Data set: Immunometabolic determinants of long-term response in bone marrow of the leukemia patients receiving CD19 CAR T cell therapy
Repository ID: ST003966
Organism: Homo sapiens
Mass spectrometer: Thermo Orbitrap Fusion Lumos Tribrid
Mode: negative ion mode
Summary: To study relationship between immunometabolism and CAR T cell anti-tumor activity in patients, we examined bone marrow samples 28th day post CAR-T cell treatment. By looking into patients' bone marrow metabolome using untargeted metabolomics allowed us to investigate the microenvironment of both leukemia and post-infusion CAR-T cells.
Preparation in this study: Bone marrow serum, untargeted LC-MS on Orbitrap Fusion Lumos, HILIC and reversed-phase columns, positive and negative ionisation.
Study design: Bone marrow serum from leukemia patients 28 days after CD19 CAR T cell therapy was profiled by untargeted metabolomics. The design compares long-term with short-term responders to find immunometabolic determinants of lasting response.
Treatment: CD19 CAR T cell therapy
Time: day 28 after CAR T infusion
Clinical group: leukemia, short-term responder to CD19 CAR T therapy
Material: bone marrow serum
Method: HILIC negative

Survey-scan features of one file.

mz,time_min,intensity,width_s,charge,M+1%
336.9100,13.31,1.2e5,125,1,17
434.8616,13.32,1.4e5,97,-,-
210.9315,13.36,3.1e5,128,-,-
254.9611,13.37,4.4e5,151,-,-
286.9120,13.37,3.4e5,104,-,-
93.0094,13.40,9.4e4,11,-,-
293.8911,13.41,1.8e5,101,-,-
292.8915,13.42,9.0e5,103,-,-
374.8947,13.48,2.5e5,108,-,-
208.9346,13.54,7.4e5,124,-,-
250.9816,13.54,1.1e5,115,-,-
235.9536,13.63,8.6e4,115,-,-
294.8883,13.65,1.2e5,104,-,-
370.8689,13.66,1.4e5,90,-,-
311.9017,13.67,9.1e4,97,-,-
113.9942,14.24,7.7e4,11,-,-
113.9941,14.32,1.1e5,5,-,-
102.0097,14.55,9.6e4,31,-,-
160.9115,14.83,7.8e4,57,-,-
73.0294,14.85,8.9e5,120,-,-
339.2000,14.87,9.0e5,103,-,-
297.1530,14.87,8.6e5,103,-,-
129.0557,14.89,2.7e5,197,-,-
119.0169,14.91,1.2e6,117,-,-
179.0381,14.91,4.2e5,110,-,-
121.0295,14.93,6.0e5,88,-,-
155.0018,14.96,8.8e5,137,-,-
136.9912,14.96,8.6e4,110,-,-
158.9391,14.98,1.1e6,50,-,-
294.1793,14.98,4.2e5,110,-,-
94.9806,14.98,3.5e5,142,-,-
113.9942,14.98,2.8e5,30,-,-
